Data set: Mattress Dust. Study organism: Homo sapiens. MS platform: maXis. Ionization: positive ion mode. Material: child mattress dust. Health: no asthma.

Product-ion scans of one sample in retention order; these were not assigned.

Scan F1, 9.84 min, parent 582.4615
| m/z | rel. int. |
|---|---|
| 133.086 | 7 |
| 283.262 | 100 |
| 284.265 | 26 |

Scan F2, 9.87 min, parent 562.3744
| m/z | rel. int. |
|---|---|
| 144.077 | 3 |
| 559.417 | 64 |
| 560.420 | 60 |
| 562.368 | 100 |

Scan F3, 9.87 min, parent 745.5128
| m/z | rel. int. |
|---|---|
| 115.077 | 1 |
| 210.106 | 1 |
| 309.278 | 2 |
| 310.280 | 2 |
| 311.280 | 2 |
| 463.249 | 1 |
| 745.506 | 100 |

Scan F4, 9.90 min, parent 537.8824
| m/z | rel. int. |
|---|---|
| 133.085 | 34 |
| 144.075 | 35 |
| 166.089 | 24 |
| 177.111 | 33 |
| 188.101 | 12 |
| 221.137 | 26 |
| 283.262 | 100 |
| 284.265 | 23 |
| 305.150 | 11 |
| 333.185 | 15 |
| 377.216 | 21 |
| 421.241 | 18 |
| 465.260 | 11 |
| 471.320 | 11 |
| 481.264 | 9 |
| 485.344 | 16 |
| 525.282 | 17 |

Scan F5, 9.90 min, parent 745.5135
| m/z | rel. int. |
|---|---|
| 144.076 | 5 |
| 743.464 | 4 |
| 745.504 | 100 |

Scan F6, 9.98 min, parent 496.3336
| m/z | rel. int. |
|---|---|
| 144.074 | 5 |
| 177.111 | 7 |
| 481.265 | 7 |
| 493.315 | 8 |
| 494.313 | 5 |
| 496.328 | 100 |

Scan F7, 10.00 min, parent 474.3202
| m/z | rel. int. |
|---|---|
| 144.076 | 6 |
| 177.112 | 5 |
| 471.313 | 7 |
| 471.363 | 43 |
| 471.808 | 5 |
| 472.363 | 13 |
| 474.317 | 100 |

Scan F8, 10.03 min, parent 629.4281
| m/z | rel. int. |
|---|---|
| 147.104 | 2 |
| 283.263 | 2 |
| 457.283 | 2 |
| 627.442 | 8 |
| 627.926 | 2 |
| 629.425 | 100 |

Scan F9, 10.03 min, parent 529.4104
| m/z | rel. int. |
|---|---|
| 526.380 | 44 |
| 527.383 | 26 |
| 529.408 | 100 |

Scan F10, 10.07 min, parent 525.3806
| m/z | rel. int. |
|---|---|
| 177.111 | 1 |
| 525.377 | 100 |

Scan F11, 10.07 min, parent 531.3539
| m/z | rel. int. |
|---|---|
| 529.407 | 100 |
| 531.350 | 21 |

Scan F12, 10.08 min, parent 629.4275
| m/z | rel. int. |
|---|---|
| 429.252 | 3 |
| 627.443 | 18 |
| 629.425 | 100 |

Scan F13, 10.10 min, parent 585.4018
| m/z | rel. int. |
|---|---|
| 171.140 | 3 |
| 582.369 | 3 |
| 583.413 | 18 |
| 585.398 | 100 |

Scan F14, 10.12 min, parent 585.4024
| m/z | rel. int. |
|---|---|
| 441.268 | 5 |
| 582.871 | 5 |
| 583.416 | 24 |
| 585.398 | 100 |

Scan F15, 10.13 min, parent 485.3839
| m/z | rel. int. |
|---|---|
| 485.382 | 100 |

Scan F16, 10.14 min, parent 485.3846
| m/z | rel. int. |
|---|---|
| 485.383 | 100 |

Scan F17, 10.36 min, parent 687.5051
| m/z | rel. int. |
|---|---|
| 144.079 | 4 |
| 166.083 | 4 |
| 177.112 | 6 |
| 254.137 | 3 |
| 447.293 | 4 |
| 549.353 | 5 |
| 685.486 | 8 |
| 687.501 | 100 |

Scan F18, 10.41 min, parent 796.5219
| m/z | rel. int. |
|---|---|
| 133.086 | 7 |
| 141.164 | 4 |
| 144.078 | 4 |
| 166.088 | 10 |
| 177.109 | 5 |
| 188.100 | 4 |
| 333.188 | 5 |
| 485.359 | 4 |
| 794.015 | 3 |
| 796.516 | 100 |

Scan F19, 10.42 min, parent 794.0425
| m/z | rel. int. |
|---|---|
| 133.085 | 100 |
| 144.073 | 46 |
| 166.089 | 70 |
| 177.113 | 84 |
| 188.103 | 46 |
| 210.116 | 30 |
| 253.287 | 25 |
| 333.185 | 25 |
| 421.236 | 27 |

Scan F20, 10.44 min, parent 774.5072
| m/z | rel. int. |
|---|---|
| 133.086 | 6 |
| 144.077 | 6 |
| 166.087 | 6 |
| 177.111 | 4 |
| 188.100 | 5 |
| 210.118 | 3 |
| 221.138 | 5 |
| 232.127 | 4 |
| 377.212 | 3 |
| 485.340 | 3 |
| 771.505 | 4 |
| 771.834 | 3 |
| 772.011 | 6 |
| 772.505 | 5 |
| 774.500 | 100 |

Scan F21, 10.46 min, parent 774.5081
| m/z | rel. int. |
|---|---|
| 133.087 | 8 |
| 144.078 | 6 |
| 166.086 | 5 |
| 177.110 | 6 |
| 188.101 | 7 |
| 457.309 | 4 |
| 772.147 | 4 |
| 774.504 | 100 |

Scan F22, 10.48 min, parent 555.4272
| m/z | rel. int. |
|---|---|
| 309.282 | 3 |
| 553.388 | 1 |
| 553.878 | 1 |
| 555.425 | 100 |

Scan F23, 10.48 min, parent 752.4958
| m/z | rel. int. |
|---|---|
| 133.088 | 4 |
| 144.077 | 11 |
| 166.088 | 6 |
| 177.112 | 5 |
| 188.102 | 4 |
| 210.114 | 3 |
| 289.161 | 2 |
| 419.225 | 3 |
| 752.491 | 100 |

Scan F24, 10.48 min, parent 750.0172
| m/z | rel. int. |
|---|---|
| 133.085 | 100 |
| 144.077 | 71 |
| 166.091 | 59 |
| 177.112 | 47 |
| 188.104 | 31 |
| 276.160 | 34 |
| 377.215 | 66 |

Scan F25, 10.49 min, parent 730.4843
| m/z | rel. int. |
|---|---|
| 133.085 | 7 |
| 144.075 | 6 |
| 166.087 | 5 |
| 177.112 | 5 |
| 178.117 | 2 |
| 188.102 | 4 |
| 210.120 | 3 |
| 289.158 | 2 |
| 305.155 | 2 |
| 377.216 | 2 |
| 421.237 | 2 |
| 441.331 | 2 |
| 463.248 | 2 |
| 501.336 | 2 |
| 727.467 | 4 |
| 727.799 | 2 |
| 728.144 | 3 |
| 728.487 | 3 |
| 730.478 | 100 |

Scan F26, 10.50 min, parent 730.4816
| m/z | rel. int. |
|---|---|
| 133.085 | 9 |
| 144.077 | 5 |
| 166.091 | 3 |
| 177.111 | 8 |
| 188.104 | 3 |
| 210.118 | 4 |
| 221.137 | 2 |
| 232.129 | 2 |
| 377.213 | 3 |
| 543.386 | 2 |
| 657.355 | 2 |
| 712.707 | 2 |
| 727.813 | 4 |
| 728.142 | 4 |
| 730.477 | 100 |

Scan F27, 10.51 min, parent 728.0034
| m/z | rel. int. |
|---|---|
| 117.092 | 12 |
| 133.086 | 66 |
| 134.088 | 16 |
| 144.075 | 100 |
| 166.088 | 37 |
| 177.111 | 49 |
| 188.102 | 45 |
| 210.113 | 21 |
| 221.139 | 13 |
| 232.128 | 13 |
| 314.744 | 12 |
| 333.190 | 23 |
| 375.206 | 22 |
| 377.219 | 44 |
| 421.240 | 24 |

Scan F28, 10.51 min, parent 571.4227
| m/z | rel. int. |
|---|---|
| 315.180 | 11 |
| 569.399 | 3 |
| 571.420 | 100 |

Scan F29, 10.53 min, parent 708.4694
| m/z | rel. int. |
|---|---|
| 133.085 | 4 |
| 134.090 | 2 |
| 144.077 | 5 |
| 166.089 | 4 |
| 177.112 | 4 |
| 188.103 | 3 |
| 210.116 | 1 |
| 221.138 | 1 |
| 232.131 | 2 |
| 333.187 | 1 |
| 375.199 | 1 |
| 377.216 | 2 |
| 419.230 | 1 |
| 420.227 | 1 |
| 421.241 | 1 |
| 551.293 | 1 |
| 701.396 | 1 |
| 706.471 | 1 |
| 706.926 | 1 |
| 708.464 | 100 |

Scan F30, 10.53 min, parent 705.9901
| m/z | rel. int. |
|---|---|
| 122.063 | 26 |
| 133.086 | 44 |
| 134.093 | 13 |
| 144.076 | 46 |
| 166.089 | 100 |
| 177.111 | 48 |
| 188.103 | 36 |
| 210.115 | 13 |
| 220.122 | 13 |
| 221.140 | 49 |
| 232.132 | 18 |
| 254.142 | 17 |
| 265.156 | 15 |
| 276.155 | 13 |
| 314.245 | 14 |
| 336.254 | 21 |
| 377.215 | 55 |
| 421.236 | 22 |
| 427.309 | 14 |
| 471.319 | 15 |
| 487.314 | 15 |
| 701.391 | 13 |

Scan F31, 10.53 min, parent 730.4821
| m/z | rel. int. |
|---|---|
| 188.102 | 5 |
| 210.113 | 5 |
| 333.187 | 5 |
| 421.242 | 7 |
| 686.951 | 5 |
| 727.487 | 6 |
| 727.790 | 9 |
| 728.135 | 8 |
| 728.477 | 10 |
| 730.473 | 100 |

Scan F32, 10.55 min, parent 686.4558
| m/z | rel. int. |
|---|---|
| 133.085 | 5 |
| 144.076 | 6 |
| 166.091 | 3 |
| 177.110 | 4 |
| 188.100 | 1 |
| 210.114 | 1 |
| 232.130 | 1 |
| 243.126 | 1 |
| 265.161 | 1 |
| 289.164 | 2 |
| 333.183 | 2 |
| 377.220 | 2 |
| 378.223 | 2 |
| 421.246 | 2 |
| 506.309 | 1 |
| 507.269 | 1 |
| 683.459 | 3 |
| 683.941 | 1 |
| 684.104 | 1 |
| 684.443 | 1 |
| 686.450 | 100 |

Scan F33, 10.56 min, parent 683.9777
| m/z | rel. int. |
|---|---|
| 117.091 | 26 |
| 133.086 | 100 |
| 144.075 | 86 |
| 155.098 | 21 |
| 157.083 | 20 |
| 166.089 | 65 |
| 175.094 | 23 |
| 177.112 | 72 |
| 188.102 | 86 |
| 210.114 | 57 |
| 221.138 | 37 |
| 232.128 | 30 |
| 243.118 | 22 |
| 333.189 | 53 |
| 341.334 | 20 |
| 375.198 | 22 |
| 377.215 | 46 |
| 419.225 | 24 |
| 421.242 | 34 |
| 471.329 | 27 |
| 515.358 | 21 |
| 551.303 | 21 |

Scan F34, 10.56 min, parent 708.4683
| m/z | rel. int. |
|---|---|
| 117.090 | 4 |
| 133.085 | 7 |
| 144.079 | 4 |
| 177.113 | 4 |
| 188.098 | 5 |
| 210.117 | 5 |
| 232.130 | 6 |
| 377.215 | 6 |
| 705.488 | 6 |
| 708.465 | 100 |

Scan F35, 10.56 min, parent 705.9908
| m/z | rel. int. |
|---|---|
| 133.084 | 15 |
| 144.076 | 7 |
| 166.089 | 7 |
| 177.111 | 11 |
| 188.102 | 7 |
| 419.219 | 6 |
| 703.494 | 100 |

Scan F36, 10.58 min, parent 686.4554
| m/z | rel. int. |
|---|---|
| 117.091 | 2 |
| 133.087 | 4 |
| 144.075 | 5 |
| 166.090 | 3 |
| 177.113 | 3 |
| 188.100 | 5 |
| 210.113 | 2 |
| 221.136 | 2 |
| 232.128 | 1 |
| 333.188 | 3 |
| 375.203 | 3 |
| 377.215 | 4 |
| 421.247 | 2 |
| 463.254 | 1 |
| 465.265 | 2 |
| 611.342 | 1 |
| 683.434 | 2 |
| 684.448 | 2 |
| 686.452 | 100 |

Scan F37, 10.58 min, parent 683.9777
| m/z | rel. int. |
|---|---|
| 133.086 | 100 |
| 144.075 | 87 |
| 166.089 | 80 |
| 177.114 | 83 |
| 188.104 | 64 |
| 210.122 | 29 |
| 221.136 | 45 |
| 311.295 | 81 |
| 333.184 | 53 |
| 377.216 | 47 |
| 385.260 | 35 |
| 419.230 | 32 |
| 421.239 | 53 |
| 465.258 | 65 |
| 471.331 | 45 |
| 657.369 | 64 |

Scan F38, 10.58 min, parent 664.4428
| m/z | rel. int. |
|---|---|
| 133.084 | 3 |
| 144.076 | 4 |
| 166.090 | 2 |
| 175.096 | 1 |
| 177.110 | 3 |
| 188.104 | 2 |
| 210.114 | 2 |
| 221.139 | 2 |
| 232.127 | 2 |
| 333.188 | 2 |
| 375.201 | 1 |
| 377.217 | 2 |
| 419.221 | 1 |
| 421.244 | 1 |
| 469.361 | 1 |
| 613.336 | 1 |
| 657.359 | 1 |
| 661.478 | 1 |
| 662.412 | 1 |
| 662.456 | 2 |
| 664.438 | 100 |

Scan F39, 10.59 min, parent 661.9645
| m/z | rel. int. |
|---|---|
| 124.081 | 12 |
| 133.084 | 52 |
| 144.076 | 45 |
| 166.088 | 38 |
| 177.112 | 37 |
| 188.104 | 21 |
| 210.115 | 28 |
| 221.138 | 18 |
| 232.130 | 10 |
| 265.162 | 10 |
| 289.167 | 9 |
| 309.187 | 10 |
| 333.192 | 16 |
| 341.336 | 11 |
| 377.215 | 24 |
| 378.219 | 11 |
| 399.276 | 10 |
| 421.240 | 20 |
| 465.270 | 15 |
| 485.337 | 9 |
| 657.371 | 12 |
| 659.471 | 100 |

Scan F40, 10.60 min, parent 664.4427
| m/z | rel. int. |
|---|---|
| 117.089 | 1 |
| 131.070 | 1 |
| 133.086 | 4 |
| 144.077 | 4 |
| 166.091 | 4 |
| 177.112 | 4 |
| 178.112 | 1 |
| 188.100 | 2 |
| 210.112 | 1 |
| 221.139 | 2 |
| 232.128 | 1 |
| 289.164 | 1 |
| 333.189 | 1 |
| 377.219 | 3 |
| 421.244 | 2 |
| 463.257 | 1 |
| 464.248 | 1 |
| 661.476 | 5 |
| 662.425 | 1 |
| 662.481 | 2 |
| 662.917 | 1 |
| 664.439 | 100 |

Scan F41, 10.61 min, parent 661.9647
| m/z | rel. int. |
|---|---|
| 133.086 | 6 |
| 144.076 | 5 |
| 166.090 | 5 |
| 177.111 | 8 |
| 188.102 | 4 |
| 333.190 | 4 |
| 659.471 | 100 |

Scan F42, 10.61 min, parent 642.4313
| m/z | rel. int. |
|---|---|
| 117.087 | 1 |
| 122.063 | 1 |
| 124.079 | 1 |
| 133.087 | 2 |
| 144.076 | 7 |
| 166.090 | 3 |
| 177.111 | 3 |
| 188.100 | 2 |
| 221.138 | 1 |
| 333.184 | 1 |
| 375.204 | 2 |
| 377.215 | 3 |
| 421.241 | 2 |
| 463.253 | 2 |
| 469.355 | 1 |
| 499.366 | 1 |
| 513.386 | 2 |
| 543.375 | 2 |
| 611.307 | 1 |
| 640.422 | 2 |
| 640.905 | 1 |
| 642.425 | 100 |

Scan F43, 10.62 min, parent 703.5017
| m/z | rel. int. |
|---|---|
| 701.482 | 100 |
| 703.497 | 40 |

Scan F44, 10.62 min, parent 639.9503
| m/z | rel. int. |
|---|---|
| 133.087 | 100 |
| 144.076 | 74 |
| 166.090 | 94 |
| 177.112 | 80 |
| 188.102 | 58 |
| 199.093 | 21 |
| 199.168 | 16 |
| 221.138 | 45 |
| 254.146 | 21 |
| 265.164 | 42 |
| 311.296 | 73 |
| 333.192 | 27 |
| 375.205 | 27 |
| 377.215 | 62 |
| 419.229 | 18 |
| 421.243 | 26 |
| 422.240 | 17 |
| 463.250 | 26 |
| 465.269 | 19 |
| 471.330 | 18 |
| 569.317 | 26 |
| 613.330 | 38 |

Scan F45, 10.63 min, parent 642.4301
| m/z | rel. int. |
|---|---|
| 117.095 | 1 |
| 122.063 | 1 |
| 133.086 | 2 |
| 144.077 | 3 |
| 166.089 | 1 |
| 177.112 | 3 |
| 188.100 | 2 |
| 199.098 | 1 |
| 210.109 | 1 |
| 221.138 | 1 |
| 232.127 | 1 |
| 333.189 | 1 |
| 341.338 | 1 |
| 377.215 | 2 |
| 419.224 | 1 |
| 421.235 | 1 |
| 422.234 | 1 |
| 469.347 | 1 |
| 543.384 | 1 |
| 613.337 | 2 |
| 640.421 | 1 |
| 642.426 | 100 |

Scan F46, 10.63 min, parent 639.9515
| m/z | rel. int. |
|---|---|
| 102.069 | 16 |
| 117.091 | 19 |
| 133.086 | 79 |
| 134.088 | 19 |
| 144.076 | 41 |
| 146.092 | 18 |
| 166.089 | 29 |
| 177.111 | 100 |
| 188.101 | 58 |
| 210.118 | 30 |
| 221.136 | 32 |
| 232.130 | 27 |
| 289.159 | 31 |
| 311.295 | 42 |
| 333.191 | 32 |
| 375.206 | 16 |
| 377.216 | 36 |
| 378.222 | 24 |
| 419.225 | 24 |
| 421.240 | 19 |
| 427.305 | 16 |
| 485.350 | 15 |

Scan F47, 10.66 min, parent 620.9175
| m/z | rel. int. |
|---|---|
| 133.085 | 4 |
| 144.075 | 3 |
| 166.090 | 3 |
| 177.112 | 3 |
| 188.104 | 3 |
| 210.118 | 1 |
| 243.116 | 1 |
| 333.190 | 2 |
| 377.214 | 4 |
| 393.213 | 1 |
| 421.244 | 2 |
| 457.310 | 1 |
| 613.341 | 1 |
| 614.340 | 1 |
| 617.451 | 3 |
| 618.405 | 2 |
| 618.457 | 2 |
| 618.892 | 2 |
| 619.407 | 1 |
| 620.912 | 100 |

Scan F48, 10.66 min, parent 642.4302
| m/z | rel. int. |
|---|---|
| 133.086 | 5 |
| 144.076 | 3 |
| 166.089 | 5 |
| 177.109 | 6 |
| 221.138 | 3 |
| 333.196 | 4 |
| 419.224 | 4 |
| 640.411 | 5 |
| 642.422 | 100 |

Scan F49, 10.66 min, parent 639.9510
| m/z | rel. int. |
|---|---|
| 133.088 | 56 |
| 144.075 | 100 |
| 166.091 | 74 |
| 177.113 | 67 |
| 188.102 | 43 |
| 221.136 | 66 |
| 311.290 | 35 |
| 333.179 | 34 |
| 377.206 | 64 |
| 421.239 | 32 |

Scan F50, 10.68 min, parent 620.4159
| m/z | rel. int. |
|---|---|
| 133.085 | 6 |
| 134.089 | 1 |
| 144.075 | 5 |
| 166.089 | 7 |
| 177.111 | 6 |
| 178.116 | 2 |
| 188.102 | 3 |
| 333.184 | 2 |
| 334.198 | 2 |
| 377.216 | 3 |
| 401.278 | 1 |
| 419.218 | 1 |
| 420.220 | 2 |
| 421.243 | 2 |
| 443.290 | 2 |
| 485.348 | 2 |
| 613.347 | 2 |
| 614.344 | 2 |
| 617.447 | 2 |
| 618.393 | 3 |
| 618.908 | 3 |
| 620.411 | 100 |

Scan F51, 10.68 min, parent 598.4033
| m/z | rel. int. |
|---|---|
| 133.086 | 3 |
| 144.077 | 3 |
| 166.089 | 3 |
| 177.112 | 2 |
| 188.102 | 1 |
| 210.111 | 1 |
| 221.137 | 2 |
| 232.129 | 1 |
| 289.161 | 1 |
| 333.186 | 2 |
| 377.214 | 1 |
| 378.221 | 1 |
| 419.229 | 2 |
| 421.242 | 1 |
| 457.311 | 1 |
| 463.250 | 1 |
| 523.273 | 1 |
| 543.384 | 1 |
| 596.384 | 3 |
| 596.888 | 4 |
| 598.399 | 100 |

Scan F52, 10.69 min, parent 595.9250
| m/z | rel. int. |
|---|---|
| 117.091 | 13 |
| 133.086 | 100 |
| 144.075 | 53 |
| 166.089 | 60 |
| 177.112 | 83 |
| 188.102 | 26 |
| 199.169 | 18 |
| 210.114 | 15 |
| 221.138 | 57 |
| 227.200 | 28 |
| 311.294 | 14 |
| 331.171 | 16 |
| 333.189 | 25 |
| 377.216 | 44 |
| 378.223 | 15 |
| 419.229 | 15 |
| 421.240 | 45 |
| 422.244 | 13 |
| 457.312 | 18 |
| 469.357 | 13 |
| 485.348 | 16 |
| 569.310 | 28 |

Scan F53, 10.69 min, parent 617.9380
| m/z | rel. int. |
|---|---|
| 131.075 | 4 |
| 133.086 | 25 |
| 144.076 | 18 |
| 166.090 | 12 |
| 177.111 | 18 |
| 188.101 | 5 |
| 210.114 | 5 |
| 221.142 | 5 |
| 289.163 | 8 |
| 314.246 | 5 |
| 331.176 | 5 |
| 333.184 | 4 |
| 377.217 | 5 |
| 421.238 | 5 |
| 613.336 | 5 |
| 615.444 | 100 |

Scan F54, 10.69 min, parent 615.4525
| m/z | rel. int. |
|---|---|
| 124.080 | 4 |
| 133.086 | 8 |
| 144.075 | 4 |
| 166.090 | 11 |
| 171.138 | 9 |
| 177.113 | 6 |
| 210.114 | 4 |
| 255.230 | 12 |
| 333.192 | 4 |
| 613.337 | 7 |
| 613.426 | 35 |
| 615.444 | 100 |

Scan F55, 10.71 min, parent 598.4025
| m/z | rel. int. |
|---|---|
| 133.085 | 3 |
| 144.077 | 3 |
| 161.118 | 1 |
| 166.089 | 3 |
| 177.110 | 3 |
| 188.102 | 3 |
| 221.138 | 1 |
| 333.188 | 2 |
| 375.200 | 1 |
| 377.215 | 3 |
| 421.238 | 2 |
| 422.250 | 1 |
| 441.317 | 1 |
| 499.359 | 1 |
| 513.375 | 1 |
| 569.310 | 2 |
| 572.422 | 1 |
| 596.393 | 2 |
| 596.892 | 2 |
| 598.399 | 100 |

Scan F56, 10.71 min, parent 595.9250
| m/z | rel. int. |
|---|---|
| 133.086 | 100 |
| 134.091 | 23 |
| 144.078 | 76 |
| 155.097 | 21 |
| 166.091 | 45 |
| 177.111 | 57 |
| 188.104 | 39 |
| 210.116 | 21 |
| 221.138 | 31 |
| 227.202 | 25 |
| 289.165 | 25 |
| 331.175 | 25 |
| 333.187 | 46 |
| 375.189 | 29 |
| 377.214 | 43 |
| 378.211 | 33 |
| 421.241 | 41 |
| 463.252 | 28 |
| 485.347 | 18 |
| 507.278 | 24 |
| 513.367 | 22 |
| 527.381 | 21 |

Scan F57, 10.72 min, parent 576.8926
| m/z | rel. int. |
|---|---|
| 133.085 | 3 |
| 135.089 | 1 |
| 144.076 | 3 |
| 166.087 | 3 |
| 177.111 | 3 |
| 178.112 | 1 |
| 188.102 | 2 |
| 221.136 | 1 |
| 333.189 | 1 |
| 334.191 | 1 |
| 377.216 | 2 |
| 421.235 | 2 |
| 569.320 | 2 |
| 574.373 | 5 |
| 574.870 | 6 |
| 575.387 | 2 |
| 576.885 | 100 |

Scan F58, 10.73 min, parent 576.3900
| m/z | rel. int. |
|---|---|
| 133.086 | 5 |
| 144.076 | 3 |
| 166.090 | 4 |
| 177.111 | 4 |
| 188.101 | 2 |
| 210.114 | 1 |
| 333.185 | 2 |
| 377.212 | 3 |
| 378.214 | 1 |
| 419.228 | 1 |
| 421.239 | 2 |
| 499.364 | 1 |
| 525.292 | 1 |
| 569.315 | 2 |
| 574.367 | 5 |
| 574.869 | 3 |
| 576.384 | 100 |

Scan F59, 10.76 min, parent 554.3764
| m/z | rel. int. |
|---|---|
| 133.086 | 7 |
| 134.086 | 2 |
| 144.076 | 5 |
| 166.089 | 4 |
| 177.112 | 6 |
| 188.107 | 1 |
| 221.139 | 2 |
| 289.162 | 2 |
| 333.188 | 3 |
| 377.214 | 5 |
| 378.217 | 1 |
| 421.236 | 2 |
| 457.301 | 1 |
| 465.267 | 2 |
| 469.347 | 2 |
| 481.261 | 2 |
| 485.351 | 2 |
| 525.287 | 3 |
| 554.373 | 100 |

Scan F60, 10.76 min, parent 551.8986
| m/z | rel. int. |
|---|---|
| 131.069 | 22 |
| 133.085 | 100 |
| 144.076 | 77 |
| 155.099 | 23 |
| 166.089 | 54 |
| 177.110 | 79 |
| 188.103 | 27 |
| 210.115 | 24 |
| 289.160 | 17 |
| 333.186 | 37 |
| 375.193 | 16 |
| 377.215 | 51 |
| 378.213 | 21 |
| 419.231 | 18 |
| 421.240 | 19 |
| 457.316 | 17 |
| 465.265 | 17 |
| 469.357 | 17 |
| 481.260 | 32 |
| 513.379 | 20 |
| 525.287 | 33 |

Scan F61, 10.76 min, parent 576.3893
| m/z | rel. int. |
|---|---|
| 133.084 | 7 |
| 144.077 | 7 |
| 166.088 | 6 |
| 177.111 | 5 |
| 188.101 | 4 |
| 333.189 | 3 |
| 574.360 | 5 |
| 576.384 | 100 |

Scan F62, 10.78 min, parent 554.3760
| m/z | rel. int. |
|---|---|
| 133.085 | 5 |
| 144.077 | 4 |
| 166.090 | 4 |
| 177.114 | 4 |
| 188.098 | 2 |
| 222.138 | 2 |
| 333.185 | 3 |
| 375.200 | 2 |
| 421.244 | 2 |
| 463.256 | 2 |
| 552.356 | 8 |
| 552.858 | 6 |
| 554.372 | 100 |

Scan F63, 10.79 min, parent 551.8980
| m/z | rel. int. |
|---|---|
| 133.086 | 51 |
| 144.078 | 85 |
| 166.090 | 30 |
| 177.113 | 100 |
| 199.166 | 30 |
| 221.138 | 52 |
| 227.200 | 30 |
| 228.201 | 24 |
| 289.158 | 24 |
| 375.192 | 39 |
| 421.237 | 37 |
| 483.362 | 27 |
